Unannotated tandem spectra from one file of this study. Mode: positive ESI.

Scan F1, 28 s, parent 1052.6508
427.4356 100
740.8856 98
741.0292 93
557.4318 90
425.9758 89

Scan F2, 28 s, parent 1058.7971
1031.6398 100
1049.6689 91
922.0622 67
957.5745 67
481.8172 59
452.9010 55

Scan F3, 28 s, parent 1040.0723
854.5357 100
722.4538 98
441.2696 96
786.4453 82
406.1294 76

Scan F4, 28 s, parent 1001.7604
441.2679 100
943.5960 49
942.5929 43
766.4734 41
415.2553 36
900.5627 36
458.2950 35
503.3096 33
722.4478 32
982.6327 32

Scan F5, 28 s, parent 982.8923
485.2984 100
441.2680 88
415.2549 60
828.5181 55
854.5312 51
811.5026 43
590.3801 40
810.5110 37
458.2952 37
679.4213 37

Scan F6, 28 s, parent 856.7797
459.2839 100
591.3637 53
415.2555 42
784.4904 42
547.3356 39
660.7326 37
441.2710 37
767.4658 34
854.5270 33
679.4158 33

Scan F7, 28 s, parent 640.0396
415.2555 100
459.2825 84
503.3086 68
547.3347 48
591.3663 48
635.3889 33
441.2693 32
564.3612 21
562.3437 19
504.3118 18

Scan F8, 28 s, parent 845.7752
459.2852 100
415.2548 57
441.2692 50
591.3638 44
634.4034 44
679.4177 43
811.5047 41
825.5184 33
502.3224 29
740.4777 29

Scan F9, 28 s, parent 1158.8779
441.2712 100
943.5638 69
502.3255 66
617.3759 63
722.4458 61
529.3216 60
1093.6653 59
767.4822 57
414.2686 52
422.4545 51

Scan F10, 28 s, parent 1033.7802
485.2987 100
441.2728 54
529.3241 49
943.5703 47
415.2559 44
414.2697 43
634.4045 42
573.3491 40
944.5645 37
458.2915 33

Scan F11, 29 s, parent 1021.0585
441.2720 100
943.5752 88
965.1013 78
502.3261 76
590.3743 69
546.3531 68
513.2026 59
593.6661 57
434.3167 48

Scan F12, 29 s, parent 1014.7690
441.2706 100
414.2717 85
485.2954 81
722.4560 70
547.3315 67
546.3411 65
705.4310 64
529.3203 56

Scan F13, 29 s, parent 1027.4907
1004.6143 100
485.2977 66
529.3240 65
459.2813 57
441.2715 54
503.3047 50
617.3760 50
988.6206 46
922.0878 43
591.3607 42

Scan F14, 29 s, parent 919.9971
441.2709 100
485.2994 76
679.4180 60
855.5231 36
916.5599 35
678.4321 34
459.2805 34
415.2549 31
503.3075 31
591.3623 30

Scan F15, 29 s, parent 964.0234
441.2707 100
459.2847 71
916.5607 63
503.3076 37
767.4722 36
960.5956 35
502.3224 32
661.3981 29
679.4180 29
723.4545 29

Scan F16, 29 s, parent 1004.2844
441.2697 100
854.5286 49
529.3242 47
855.5264 45
573.3568 44
485.2987 38
987.6306 34
617.3837 33
986.6079 32
458.2916 32

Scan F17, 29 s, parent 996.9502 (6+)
485.2968 100
1400.8580 60
547.3403 57
767.4743 53
987.6018 47
1251.7714 43
1075.6598 43
1207.7368 43
899.5537 42
1163.7242 42

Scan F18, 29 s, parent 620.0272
415.2565 100
459.2831 92
591.3641 77
547.3339 73
503.3092 40
441.2697 39
608.3907 24
564.3621 22
416.2559 18

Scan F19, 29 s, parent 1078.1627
1030.6329 100
441.2708 84
854.5358 48
722.4552 48
414.2705 44
1031.6476 43
855.5270 42
529.3238 42
547.3404 41
943.5906 41

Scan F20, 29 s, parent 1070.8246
441.2699 100
485.2948 98
854.5303 71
661.3995 45
899.5593 40
547.3415 39
811.5038 39
529.3226 39
793.4750 35
573.3508 34

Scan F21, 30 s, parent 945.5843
441.2704 100
459.2814 82
415.2576 79
485.2982 75
854.5292 74
414.2737 70
723.4495 44
502.3215 44
722.4575 39
529.3278 39

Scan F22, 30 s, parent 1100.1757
441.2691 100
1084.1653 43
942.5801 43
503.3128 40
1031.6332 40
1100.1686 40
810.5110 38
943.5858 38
529.3184 37
1092.6797 37

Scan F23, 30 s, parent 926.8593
591.3706 100
441.2721 93
485.2994 84
458.2988 75
828.5155 72
854.5235 71
415.2536 71
459.2814 67
678.4279 67
414.2730 65

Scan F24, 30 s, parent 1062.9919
441.2698 100
899.5480 47
1031.6302 40
898.5723 38
661.4054 38
529.3228 36
573.3499 36
793.4999 36
705.4319 35
679.4110 28

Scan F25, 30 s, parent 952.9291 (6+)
397.2433 100
4926.8838 50
1431.0447 48
1506.9257 44
441.2720 40
1032.9545 35
503.3028 34
443.2771 33
678.4256 32
521.1362 32

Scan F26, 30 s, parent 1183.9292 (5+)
441.2684 100
2639.8137 79
3585.0068 79
1551.7479 62
899.5299 61
898.5410 55
617.3690 55
763.8768 54

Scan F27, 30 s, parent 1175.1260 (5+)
1356.2900 100
804.5536 91
441.2684 89
929.8931 86
715.4865 78
411.2629 72

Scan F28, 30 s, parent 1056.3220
441.2680 100
1048.6547 60
722.4518 44
485.3048 44
766.4835 43
591.3627 42
635.3809 40
854.5289 40
415.2540 40
943.5677 39

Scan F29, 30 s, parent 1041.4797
441.2706 100
502.3236 84
415.2563 84
854.5342 82
459.2835 66
485.2982 65
987.6125 65
960.5923 64
529.3232 63
458.3003 62

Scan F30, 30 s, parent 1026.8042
916.5684 100
415.2527 97
441.2691 97
1004.6359 91
458.2959 89
942.5999 88
811.4966 86
767.4786 82
414.2706 78
943.5811 77

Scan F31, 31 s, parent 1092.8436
1031.6251 100
441.2701 90
942.5912 86
414.2694 79
1004.6198 79
943.5779 73
485.2947 63
1030.6317 59
986.6149 58
1079.1842 53

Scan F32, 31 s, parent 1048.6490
986.6177 100
1048.6497 84
441.2712 83
485.2961 72
590.3702 67
766.4716 62
529.3254 59
899.5493 57
841.7401 57
547.3309 53

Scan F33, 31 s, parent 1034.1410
441.2678 100
590.3787 58
767.4626 56
502.3217 48
986.6292 46
459.2828 44
749.4489 44
485.2953 42
503.3116 41
1031.6420 40

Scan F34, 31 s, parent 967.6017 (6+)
397.2434 100
4122.6602 44
1330.7910 39
3058.1733 38
1250.7783 33
441.2721 31
1724.5482 30
485.2973 30
1162.7177 30
1390.0094 29

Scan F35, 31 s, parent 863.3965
668.0201 100
562.9188 29
855.5386 24
767.4832 22
441.2715 21
854.5297 21
678.4162 20
796.1950 20
502.3259 19
459.2848 17

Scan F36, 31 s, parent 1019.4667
872.5438 100
591.3580 84
942.5856 84
415.2543 71
441.2711 62
608.3884 60
481.5424 54
529.3233 53
504.3056 53
767.4679 51

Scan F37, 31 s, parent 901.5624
441.2714 100
459.2825 56
415.2558 47
855.5119 45
679.4137 41
723.4446 36
828.5201 31
678.4258 29
722.4506 29
590.3771 29

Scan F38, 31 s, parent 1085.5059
441.2710 100
899.5461 65
1044.1544 60
820.6715 54
725.9672 53
678.4164 50
499.0625 44
645.1899 44

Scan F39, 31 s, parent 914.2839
441.2694 100
485.2944 38
740.4709 32
723.4361 30
678.4355 29
815.9723 29
415.2562 28
414.9634 26
750.8872 26
438.8353 22

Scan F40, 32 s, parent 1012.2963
943.5862 100
635.3924 86
695.6157 76
441.2683 70
549.2098 65

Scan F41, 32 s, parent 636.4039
415.2559 100
459.2851 49
503.3072 43
547.3362 43
441.2687 43
546.3488 26
476.8745 24
416.2468 24

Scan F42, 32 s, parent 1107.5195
936.9375 100
1075.6792 98
600.8517 89
723.4590 84
803.3557 83
858.4767 82
678.8260 81
868.1724 80
1088.6299 78
438.9675 78

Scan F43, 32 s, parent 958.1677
485.2997 100
465.6930 88

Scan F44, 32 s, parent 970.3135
880.3586 100
924.3665 91
774.7568 84
498.6389 82
762.1532 76

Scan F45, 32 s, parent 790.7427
633.8871 100

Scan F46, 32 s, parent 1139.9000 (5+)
4014.1016 100
1556.2570 80
2302.6765 78
468.3853 68

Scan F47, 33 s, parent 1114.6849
441.2742 100
822.4843 95
608.7766 86

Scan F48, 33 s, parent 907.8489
784.4860 100
407.4356 67

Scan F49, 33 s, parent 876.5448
624.5656 100
817.7110 99
729.1648 93
557.9657 81

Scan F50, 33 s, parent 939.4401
1529.1670 100
3134.8647 97
957.1694 89
2791.2534 85

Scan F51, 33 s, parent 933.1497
895.4204 100
434.2762 69
586.6243 64
416.6302 63

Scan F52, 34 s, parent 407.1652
91.3749 100
112.7214 34
179.7448 31
233.4670 31
235.7305 30
124.5312 30
86.7337 26
83.3441 26

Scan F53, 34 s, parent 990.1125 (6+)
5329.2495 100
5522.0415 89
3728.2791 55
846.9911 52
3191.6663 52
1452.0182 47
1118.0583 42
811.1290 39
931.6080 39
446.8295 36

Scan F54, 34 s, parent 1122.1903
1033.5613 100
486.1110 86

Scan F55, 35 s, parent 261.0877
261.0879 100
82.9449 11
105.1104 11
104.1069 6
220.0194 5
80.9479 4
104.9926 4
107.1146 2
164.9298 1
106.1119 1

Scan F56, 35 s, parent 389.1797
271.9646 100
214.0064 75
242.0016 51
273.9619 45
258.1100 43
104.1071 20
389.1791 7
272.9689 7
252.0703 5
153.9913 5

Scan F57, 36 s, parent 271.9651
214.0063 100
271.9648 20

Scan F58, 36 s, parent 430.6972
226.9515 100
158.9641 64
90.9767 37

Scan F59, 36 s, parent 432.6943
374.0371 100
280.0917 82
226.9516 47
158.9638 40
90.9767 37
375.0406 33
228.9559 28
227.9546 23
221.0181 20
104.1070 20

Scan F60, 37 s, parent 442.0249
374.0370 100

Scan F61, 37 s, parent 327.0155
191.0404 100
122.9245 9

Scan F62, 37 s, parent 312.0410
244.0113 100
184.9378 75
176.0657 63
176.0411 27
228.0372 27
164.9302 24
176.0289 15
168.9635 13
244.8706 13
176.0087 9

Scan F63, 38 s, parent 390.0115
390.0109 100
254.9006 17
186.9115 2
189.1774 2
206.0562 2
123.0920 2
61.0667 2
110.9698 2
69.0171 2

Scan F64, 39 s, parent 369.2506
369.2497 100
96.9218 15
241.1550 5
84.0808 4
106.9507 2
164.9301 2
304.8339 2
310.9041 2
254.8994 2
301.9672 2

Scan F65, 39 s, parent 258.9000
104.1071 100
122.9246 65
105.1104 37

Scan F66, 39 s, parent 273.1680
273.1671 100

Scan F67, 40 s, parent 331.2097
331.2090 100
262.8441 1
219.0824 1
313.0654 1
98.9842 1
132.9221 1
102.0122 1

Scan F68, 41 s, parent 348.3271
348.3261 100
280.0919 71
221.0182 24
104.1070 12
164.9303 4
168.9628 4
91.0544 3
256.2633 3
86.0965 3

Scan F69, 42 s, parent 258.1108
104.1071 100
258.1103 42

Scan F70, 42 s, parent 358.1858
184.0734 100
175.1190 7

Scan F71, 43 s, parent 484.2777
484.2768 100
351.2399 8
84.0810 3
139.0647 2
146.9262 2
194.1345 2
192.8508 1

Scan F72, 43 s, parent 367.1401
184.0734 100
104.1071 54
367.1393 10

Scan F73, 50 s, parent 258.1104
104.1070 100
258.1110 41

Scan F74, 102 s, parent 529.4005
184.0733 100

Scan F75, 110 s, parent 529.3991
184.0734 100
104.1071 33
529.3996 17
511.3890 6

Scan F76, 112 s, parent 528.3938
184.0735 100
104.1071 79
528.3929 30
510.3811 13

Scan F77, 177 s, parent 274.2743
274.2740 100
91.3746 2
183.0536 1
52.0833 1

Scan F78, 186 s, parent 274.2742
274.2740 100
91.3674 2
256.2650 1
77.0522 1

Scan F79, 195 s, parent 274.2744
274.2740 100
91.3744 2
78.8981 1

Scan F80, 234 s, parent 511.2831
142.9386 100

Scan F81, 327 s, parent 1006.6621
635.2486 100
415.1750 75
487.1953 59
653.2592 58
599.3243 32
691.3079 32
377.1961 31
469.1830 29
581.3152 27
709.3168 18

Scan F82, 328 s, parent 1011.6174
1011.6163 100
83.9668 2
101.0174 2
75.0934 2
96.1081 2
99.9644 2

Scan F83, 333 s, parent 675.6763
338.3416 100
184.0735 56
321.3149 32
303.3051 18
185.0769 15
518.7774 5
479.5218 5
83.0854 5
59.0494 5
540.9567 4

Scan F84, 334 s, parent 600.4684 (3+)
404.8472 100
415.2505 49
386.8383 13
133.0852 12
177.1121 11
1522.7264 8
600.4628 8
284.8885 7
421.3557 6
310.6700 5

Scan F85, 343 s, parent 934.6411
415.1760 100
527.2994 96
471.2372 68
581.2347 45
731.4131 36
619.2886 22
563.2265 18
637.2961 14
675.3569 11
141.9339 10

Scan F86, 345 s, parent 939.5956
939.5948 100
91.3662 21
124.4938 7
184.8804 7
162.1160 6
70.2515 6

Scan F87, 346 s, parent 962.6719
474.3268 100
772.1695 100
405.0366 97
337.1808 97
514.4639 96
207.0444 90

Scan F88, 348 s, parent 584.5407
584.5401 100
177.3503 3
388.5204 3
153.6267 3
53.4285 3
202.0739 3
64.1201 2
64.5548 2

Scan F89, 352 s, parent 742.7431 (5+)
546.7902 100
528.7838 44
644.7666 13
626.7532 12
2370.8855 10
1345.4884 9
2108.8501 9
2139.6643 9
1851.5920 8
341.0900 6

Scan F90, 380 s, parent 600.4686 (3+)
404.8473 100
415.2542 43
386.8381 39
133.0852 22
177.1120 8
600.4695 8
667.7256 6
536.7893 6
519.5530 6
589.3181 6

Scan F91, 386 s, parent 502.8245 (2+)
386.8375 100
404.8474 66
284.8889 52
368.8264 24
164.9294 23
266.8784 19
88.1121 14
306.8701 5

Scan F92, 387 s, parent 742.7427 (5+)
546.7871 100
528.7783 42
644.7672 12
1538.4291 9
2658.1812 9
731.6451 8
1122.8340 8
500.8914 8
603.6390 6
275.3465 6

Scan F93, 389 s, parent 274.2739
274.2740 100
91.3677 2
62.0891 1

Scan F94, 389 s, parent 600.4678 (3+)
404.8481 100
415.2522 44
386.8378 34
133.0856 26
600.4679 11
177.1120 10
1245.4202 8
1084.1105 7
284.8887 6
346.0939 6

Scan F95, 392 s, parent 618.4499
311.2581 100
308.1987 21
88.1121 7
396.1664 5
210.2217 5
579.3492 5
97.1014 5
83.0860 5
256.0834 5
418.6511 5

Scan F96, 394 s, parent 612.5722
612.5725 100
154.0892 3
264.0685 3
64.0000 2

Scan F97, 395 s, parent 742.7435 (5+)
546.7903 100
528.7775 48
644.7646 24
3671.1096 12
1502.0763 8
315.9723 7
768.4940 7
589.7260 7
846.3271 7
548.7305 6

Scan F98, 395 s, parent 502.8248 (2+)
386.8365 100
404.8476 74
284.8888 59
88.1122 27
368.8262 22
164.9303 21
306.8702 21
266.8788 20
207.1561 4

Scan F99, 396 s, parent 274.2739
274.2739 100
206.9541 1

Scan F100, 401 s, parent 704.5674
184.0734 100
185.0767 5

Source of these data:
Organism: Homo sapiens
MS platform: Thermo Q Exactive Orbitrap
Run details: material: LNCaP AI cells; extract: butanol-methanol (1:1); method: positive polarity, reversed-phase C18; strain: LNCaP AI; chromatography: Reversed phase; Acquity CSH C18 (100 x 2.1mm, 1.7um)
Title: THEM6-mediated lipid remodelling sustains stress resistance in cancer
